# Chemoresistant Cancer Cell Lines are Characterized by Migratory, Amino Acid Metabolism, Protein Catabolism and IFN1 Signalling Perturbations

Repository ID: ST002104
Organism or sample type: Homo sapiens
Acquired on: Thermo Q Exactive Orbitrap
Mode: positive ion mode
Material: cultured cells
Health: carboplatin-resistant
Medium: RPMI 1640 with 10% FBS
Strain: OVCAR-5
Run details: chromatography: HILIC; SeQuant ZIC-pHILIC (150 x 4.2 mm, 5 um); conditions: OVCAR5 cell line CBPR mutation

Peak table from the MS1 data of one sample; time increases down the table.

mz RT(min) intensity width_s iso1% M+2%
387.2489 14.25 1.0e6 15 - -
92.0579 14.27 7.3e5 9 - -
216.0220 14.28 3.2e6 11 - -
296.9181 14.28 2.5e6 19 - -
286.1509 14.28 1.2e6 19 - -
131.3138 14.30 2.5e6 5 - -
106.9716 14.31 1.8e6 16 - -
358.9186 14.31 1.2e6 14 - -
212.9359 14.31 1.1e6 16 - -
252.9280 14.31 1.0e6 8 - -
217.1294 14.31 9.5e5 15 - -
235.0252 14.33 3.5e6 7 - -
325.9560 14.33 2.5e6 8 - -
216.0333 14.33 2.4e6 9 - -
225.0346 14.33 1.6e6 9 - -
323.9578 14.34 3.4e6 8 - -
176.0296 14.34 1.9e6 14 - -
115.0505 14.34 1.7e6 12 - -
237.0231 14.34 1.4e6 10 - -
274.9360 14.34 1.1e6 13 - -
264.1494 14.36 3.4e6 11 - -
681.5150 14.37 1.4e6 5 - -
91.0584 14.37 1.1e6 8 - -
285.1280 14.40 2.7e6 9 - -
260.1350 14.42 1.1e6 5 - -
132.0484 14.44 2.7e6 5 - -
204.0562 14.44 1.9e6 19 - -
92.0588 14.44 1.1e6 21 - -
343.1645 14.47 3.4e6 16 - -
331.0758 14.47 3.0e6 14 - -
383.1162 14.47 1.5e6 6 - -
131.3140 14.48 3.2e6 5 - -
212.0177 14.48 1.2e6 8 - -
332.0695 14.50 1.7e6 6 - -
98.9839 14.51 2.6e6 4 - -
132.0552 14.51 2.5e6 7 - -
125.0762 14.53 2.9e6 12 - -
102.0551 14.53 2.4e6 9 - -
179.0485 14.53 2.0e6 11 - -
375.0397 14.53 1.2e6 7 - -
491.1575 14.54 2.9e6 8 - -
431.9954 14.54 2.7e6 14 - -
104.1071 14.54 1.5e6 20 - -
86.0961 14.56 2.5e6 8 - -
121.0689 14.56 1.8e6 7 - -
369.1435 14.56 1.6e6 12 - -
203.0158 14.56 1.4e6 6 - -
212.0858 14.56 1.1e6 7 - -
433.9924 14.56 9.5e5 7 - -
171.1125 14.57 1.4e6 11 - -
489.9536 14.57 1.3e6 7 - -
323.9698 14.57 1.1e6 18 - -
535.1203 14.57 1.0e6 5 - -
513.1388 14.59 2.0e6 9 - -
345.9511 14.59 1.5e6 12 - -
341.7643 14.59 1.3e6 6 - -
212.1056 14.59 1.3e6 14 - -
92.0586 14.59 8.5e5 28 - -
395.1606 14.60 2.7e6 10 - -
132.1020 14.62 2.7e6 57 - -
321.9719 14.62 1.8e6 16 - -
379.9308 14.65 2.3e6 14 - -
403.9099 14.65 1.7e6 13 - -
287.9927 14.66 2.3e6 13 - -
340.2382 14.66 1.4e6 13 - -
495.8473 14.66 9.7e5 10 - -
116.0707 14.66 8.5e5 24 - -
134.0190 14.68 1.7e6 12 - -
401.9129 14.68 1.5e6 16 - -
191.9769 14.68 1.2e6 9 - -
383.9247 14.68 7.3e5 8 - -
106.9717 14.71 8.8e5 11 - -
381.9276 14.72 1.9e6 17 - -
157.0800 14.72 1.3e6 25 - -
263.0526 14.72 8.7e5 15 - -
471.3732 14.75 1.3e6 24 - -
733.8482 14.75 1.3e6 17 - -
711.0678 14.75 8.6e5 6 - -
749.7497 14.77 1.9e6 30 - -
171.1128 14.77 1.5e6 29 - -
751.7464 14.77 1.1e6 25 - -
681.5155 14.77 8.1e5 14 - -
727.9313 14.80 2.2e6 14 - -
730.8893 14.80 1.9e6 15 - -
735.8461 14.80 1.8e6 25 - -
720.0182 14.80 1.3e6 10 - -
453.8457 14.80 9.3e5 13 - -
742.7979 14.81 2.3e6 28 - -
732.8875 14.81 2.3e6 15 - -
737.8430 14.81 2.2e6 22 - -
740.8006 14.81 2.2e6 25 - -
154.1002 14.81 2.1e6 8 - -
739.8397 14.81 2.0e6 25 - -
720.9790 14.81 1.9e6 18 - -
188.9518 14.81 1.1e6 8 - -
341.7637 14.81 9.5e5 21 - -
86.0964 14.83 2.1e6 10 - -
734.8835 14.83 1.7e6 15 - -
267.0978 14.83 1.5e6 15 - -
724.9733 14.83 1.4e6 15 - -
723.9371 14.83 1.2e6 15 - -
110.0714 14.83 1.0e6 22 - -
714.0253 14.83 1.0e6 4 - -
722.9771 14.84 2.1e6 8 - -
716.0242 14.84 1.5e6 12 - -
741.8342 14.84 1.4e6 16 - -
746.7927 14.84 1.2e6 23 - -
193.9071 14.84 1.1e6 34 - -
748.7140 14.84 9.7e5 10 - -
728.8942 14.84 9.6e5 20 - -
718.9821 14.84 8.9e5 6 - -
464.3355 14.84 8.2e5 9 - -
733.9219 14.84 6.8e5 7 - -
148.0730 14.86 3.5e6 5 - -
725.9336 14.86 1.8e6 15 - -
180.0871 14.86 1.4e6 22 - -
191.9099 14.86 1.2e6 33 - -
123.0555 14.86 1.1e6 12 - -
181.9989 14.86 9.0e5 7 - -
718.0203 14.87 1.5e6 12 - -
736.8807 14.87 1.2e6 12 - -
726.9702 14.87 1.1e6 9 - -
722.0159 14.87 6.7e5 11 - -
138.9011 14.87 5.6e5 6 - -
261.0110 14.89 2.8e6 23 - -
184.1092 14.89 2.6e6 10 - -
729.9292 14.89 2.0e6 13 - -
147.0538 14.89 1.6e6 5 - -
703.4987 14.89 9.7e5 9 - -
753.6675 14.89 8.8e5 11 - -
396.2178 14.89 7.5e5 12 - -
147.1005 14.90 2.0e6 6 - -
744.7952 14.90 1.7e6 27 - -
147.0605 14.90 1.5e6 12 - -
731.9256 14.90 1.3e6 18 - -
743.7590 14.90 9.4e5 27 - -
147.0566 14.92 2.9e6 13 - -
147.0872 14.92 2.6e6 14 - -
193.0281 14.92 2.0e6 12 - -
194.1025 14.92 1.5e6 24 - -
151.0477 14.92 1.2e6 11 - -
235.0800 14.92 8.0e5 11 - -
451.8315 14.92 7.4e5 12 - -
184.0112 14.93 1.9e6 10 - -
383.1154 14.93 1.8e6 16 - -
306.9577 14.93 1.7e6 13 - -
177.0590 14.93 1.5e6 13 - -
184.0037 14.93 1.2e6 11 - -
186.9542 14.93 1.2e6 10 - -
338.0934 14.93 1.1e6 9 - -
511.9843 14.93 1.1e6 15 - -
364.9158 14.93 1.0e6 14 - -
263.0077 14.93 9.9e5 17 - -
333.9178 14.93 8.1e5 12 - -
250.9967 14.93 7.5e5 13 - -
165.0884 14.93 6.7e5 17 - -
339.0774 14.95 3.0e6 9 - -
520.9408 14.95 2.7e6 12 - -
440.9999 14.95 1.9e6 8 - -
567.9451 14.95 1.7e6 10 - -
522.9376 14.95 1.4e6 7 - -
380.9223 14.95 1.4e6 14 - -
552.0769 14.95 1.3e6 5 - -
596.0408 14.95 9.9e5 9 - -
153.0841 14.95 9.4e5 9 - -
178.0596 14.95 8.2e5 13 - -
322.9636 14.95 8.2e5 18 - -
248.9991 14.96 3.2e6 13 - -
395.2150 14.96 2.9e6 49 - -
372.0876 14.96 2.5e6 10 - -
214.0911 14.96 2.4e6 38 - -
381.1031 14.96 2.0e6 8 - -
353.1078 14.96 1.8e6 11 - -
360.0754 14.96 1.7e6 9 - -
382.0572 14.96 1.6e6 10 - -
565.7514 14.96 1.5e6 15 - -
152.0318 14.96 1.4e6 13 - -
436.8838 14.96 1.2e6 26 - -
440.0158 14.96 1.2e6 8 - -
464.3352 14.96 1.1e6 13 - -
394.0696 14.96 1.1e6 5 - -
497.9750 14.96 8.7e5 5 - -
580.8965 14.96 8.2e5 10 - -
685.8570 14.96 7.8e5 8 - -
391.2841 14.96 5.6e5 18 - -
378.9251 14.98 3.2e6 24 - -
101.0711 14.98 3.0e6 13 - -
171.0765 14.98 3.0e6 13 - -
405.0230 14.98 2.9e6 12 - -
147.0669 14.98 2.5e6 6 - -
452.0280 14.98 1.9e6 13 - -
509.9873 14.98 1.8e6 12 - -
507.7933 14.98 1.7e6 18 - -
149.0578 14.98 1.7e6 10 - -
130.0338 14.98 1.4e6 12 - -
130.0637 14.98 1.4e6 11 - -
569.9424 14.98 1.4e6 15 - -
220.0194 14.98 1.3e6 12 - -
110.0272 14.98 1.3e6 13 - -
308.9545 14.98 1.1e6 13 - -
552.8011 14.98 1.0e6 16 - -
182.8171 14.98 9.7e5 9 - -
130.0686 14.98 7.3e5 11 - -
181.9988 14.98 6.4e5 9 - -
462.9816 14.99 2.9e6 9 - -
505.7971 14.99 2.8e6 15 - -
391.8761 14.99 1.4e6 17 - -
464.9794 14.99 1.1e6 7 - -
638.8538 14.99 1.1e6 7 - -
367.8969 14.99 9.6e5 10 - -
366.9133 14.99 9.6e5 11 - -
567.7487 14.99 8.5e5 9 - -
623.7097 14.99 8.1e5 13 - -
578.8985 14.99 7.5e5 10 - -
131.0339 14.99 7.3e5 15 - -
509.7900 14.99 6.9e5 5 - -
449.8348 15.01 2.3e6 15 - -
494.8429 15.01 2.2e6 22 - -
563.7553 15.01 2.0e6 15 - -
492.8456 15.01 1.5e6 15 - -
272.9680 15.01 1.5e6 11 - -
496.8402 15.01 1.4e6 18 - -
131.0475 15.01 1.3e6 12 - -
160.1332 15.01 1.2e6 9 - -
434.8871 15.01 1.0e6 28 - -
148.0151 15.01 8.8e5 9 - -
319.9729 15.01 8.6e5 10 - -
183.9966 15.01 8.6e5 8 - -
311.9575 15.01 7.1e5 6 - -
88.0393 15.01 6.0e5 10 - -
292.1024 15.01 5.9e5 9 - -
503.7994 15.02 1.7e6 16 - -
184.0383 15.02 1.2e6 7 - -
561.7573 15.02 1.0e6 12 - -
763.6532 15.02 8.3e5 7 - -
365.9004 15.02 7.6e5 11 - -
554.7981 15.02 7.2e5 10 - -
148.1053 15.02 6.3e5 5 - -
310.1130 15.04 2.8e6 12 - -
754.7059 15.04 2.1e6 14 - -
750.7108 15.04 2.1e6 17 - -
748.7138 15.04 1.0e6 15 - -
621.7129 15.04 9.3e5 13 - -
752.7085 15.05 2.6e6 14 - -
747.7529 15.05 2.1e6 33 - -
142.9007 15.07 2.3e6 37 - -
757.6640 15.07 1.8e6 20 - -
745.7567 15.07 1.7e6 28 - -
765.5777 15.07 1.5e6 17 - -
759.6612 15.07 1.5e6 20 - -
162.0763 15.07 1.2e6 9 - -
753.6703 15.07 1.1e6 10 - -
453.8451 15.07 9.8e5 6 - -
612.7570 15.07 5.9e5 9 - -
176.1031 15.07 5.6e5 11 - -
755.6676 15.08 1.7e6 14 - -
331.2542 15.08 5.6e5 30 - -
736.8798 15.08 5.5e5 10 - -
767.5750 15.10 1.9e6 16 - -
758.6242 15.12 8.5e5 15 - -
179.9331 15.13 1.2e6 50 - -
763.5800 15.13 7.3e5 17 - -
762.6197 15.15 2.0e6 15 - -
764.6172 15.15 1.5e6 14 - -
426.9911 15.15 1.0e6 15 - -
104.0708 15.16 2.0e6 15 - -
772.5319 15.16 1.7e6 16 - -
760.6224 15.16 1.7e6 19 - -
777.4858 15.16 1.3e6 31 - -
770.5334 15.16 1.3e6 35 - -
766.6182 15.16 1.1e6 35 - -
761.6565 15.16 9.3e5 25 - -
771.5679 15.16 8.8e5 15 - -
608.0888 15.16 8.1e5 14 - -
204.0868 15.16 7.2e5 13 - -
285.7427 15.16 7.1e5 20 - -
652.0523 15.18 2.5e6 15 19 -
630.0704 15.18 2.4e6 13 22 -
769.5720 15.18 1.4e6 17 - -
237.9965 15.18 1.2e6 10 - -
776.5262 15.18 1.1e6 32 - -
335.9472 15.18 8.5e5 10 - -
313.9656 15.18 8.0e5 9 - -
378.7287 15.18 7.9e5 27 - -
202.8563 15.18 7.7e5 29 - -
768.5357 15.18 6.9e5 19 - -
203.1141 15.18 6.5e5 11 - -
234.0251 15.19 2.6e6 10 - -
216.0144 15.19 9.8e5 10 - -
731.9926 15.19 7.7e5 15 - -
674.0337 15.22 1.8e6 15 27 -
244.2020 15.22 1.3e6 11 - -
178.0865 15.22 1.1e6 61 - -
781.4798 15.22 7.3e5 27 - -
256.0071 15.22 5.5e5 8 - -
227.1140 15.24 2.1e6 13 20 -
285.2410 15.24 1.6e6 34 - -
265.8859 15.24 8.5e5 8 - -
435.8193 15.25 6.7e5 10 - -
398.3250 15.27 1.9e6 15 49 -
375.8635 15.27 1.2e6 9 - -
491.7809 15.27 6.8e5 11 - -
199.9907 15.28 3.0e6 11 - -
235.9674 15.28 2.1e6 10 - -
315.9078 15.28 1.6e6 11 - -
259.9461 15.28 1.2e6 9 - -
234.9833 15.28 1.2e6 11 - -
271.0359 15.28 1.1e6 12 - -
433.8221 15.28 1.1e6 10 - -
317.9050 15.28 1.1e6 10 - -
292.9420 15.28 8.4e5 10 - -
431.8253 15.28 8.2e5 11 - -
237.9643 15.28 7.6e5 10 - -
116.0343 15.28 5.9e5 11 - -
350.9002 15.28 5.5e5 11 - -
155.0428 15.30 2.7e6 11 - -
216.0632 15.30 1.8e6 12 - -
373.8666 15.30 1.2e6 8 - -
238.0452 15.30 9.3e5 14 - -
199.1281 15.30 8.5e5 10 - -
409.3158 15.30 7.1e5 15 - -
102.1279 15.30 5.7e5 10 - -
177.0247 15.31 3.5e6 11 - -
549.7393 15.31 5.6e5 9 - -
260.0272 15.33 7.3e5 13 - -
352.8974 15.33 5.7e5 12 - -
564.7291 15.37 9.0e5 17 - -
100.0757 15.37 6.8e5 9 - -
213.1235 15.39 5.9e5 12 - -
121.9746 15.40 2.2e6 57 - -
123.9716 15.40 8.4e5 50 - -
834.4895 15.40 6.2e5 14 - -
90.0914 15.40 5.9e5 37 - -
340.8028 15.42 1.9e6 26 - -
118.1228 15.42 1.7e6 9 - -
606.5694 15.42 1.6e6 25 - -
775.4885 15.42 1.3e6 13 - -
780.4447 15.42 1.2e6 29 - -
298.0970 15.42 1.1e6 15 - -
574.6342 15.42 1.0e6 22 - -
135.0030 15.42 8.4e5 35 - -
576.6313 15.42 6.6e5 21 - -
191.0293 15.42 6.5e5 30 - -
512.6825 15.42 6.4e5 22 - -
692.5476 15.42 5.4e5 16 - -
608.5670 15.43 1.4e6 26 - -
494.6466 15.43 1.2e6 32 - -
784.4381 15.43 1.1e6 30 - -
779.4825 15.43 1.1e6 29 - -
320.7704 15.43 6.4e5 29 - -
798.5582 15.43 5.8e5 17 - -
318.7733 15.45 3.2e6 32 - -
412.7304 15.45 2.4e6 25 - -
550.6086 15.45 1.9e6 27 - -
260.8148 15.45 1.7e6 34 - -
486.6587 15.45 1.7e6 28 - -
478.7027 15.45 1.5e6 20 - -
104.1072 15.45 1.3e6 21 - -
436.6878 15.45 1.3e6 29 - -
480.6996 15.45 1.1e6 21 - -
470.6894 15.45 1.0e6 25 - -
742.5989 15.45 7.4e5 22 - -
536.6618 15.45 7.4e5 22 - -
716.5749 15.45 7.1e5 18 - -
786.4344 15.45 7.0e5 29 - -
656.6198 15.45 6.8e5 18 - -
538.6591 15.45 6.5e5 21 - -
460.7113 15.45 6.0e5 13 - -
358.7658 15.45 5.6e5 26 - -
492.6496 15.46 3.2e6 28 - -
782.4414 15.46 1.4e6 31 - -
458.7152 15.46 1.2e6 26 - -
472.6865 15.46 1.1e6 25 - -
610.5631 15.46 9.4e5 18 - -
480.7473 15.46 9.3e5 25 - -
552.6057 15.46 8.7e5 27 - -
602.6553 15.46 7.3e5 17 - -
800.5565 15.46 7.1e5 16 - -
884.5392 15.46 6.5e5 14 - -
666.5253 15.46 5.8e5 12 - -
428.6995 15.48 3.4e6 29 - -
376.7320 15.48 2.9e6 30 - -
546.6147 15.48 2.0e6 27 - -
456.7206 15.48 1.8e6 22 - -
774.5296 15.48 1.6e6 32 - -
516.6749 15.48 1.1e6 26 - -
778.4465 15.48 8.1e5 7 - -
544.6172 15.48 8.1e5 26 - -
181.9303 15.48 7.8e5 35 - -
476.7064 15.48 7.5e5 21 - -
538.7056 15.48 7.3e5 23 - -
596.6160 15.48 6.3e5 15 - -
664.5278 15.48 6.1e5 16 - -
300.8075 15.48 5.9e5 25 - -
832.4940 15.48 5.5e5 16 - -
802.5528 15.48 5.5e5 22 - -
298.8103 15.49 2.9e6 26 - -
548.6115 15.49 2.6e6 27 - -
604.5727 15.49 1.3e6 25 - -
276.7278 15.49 7.7e5 8 - -
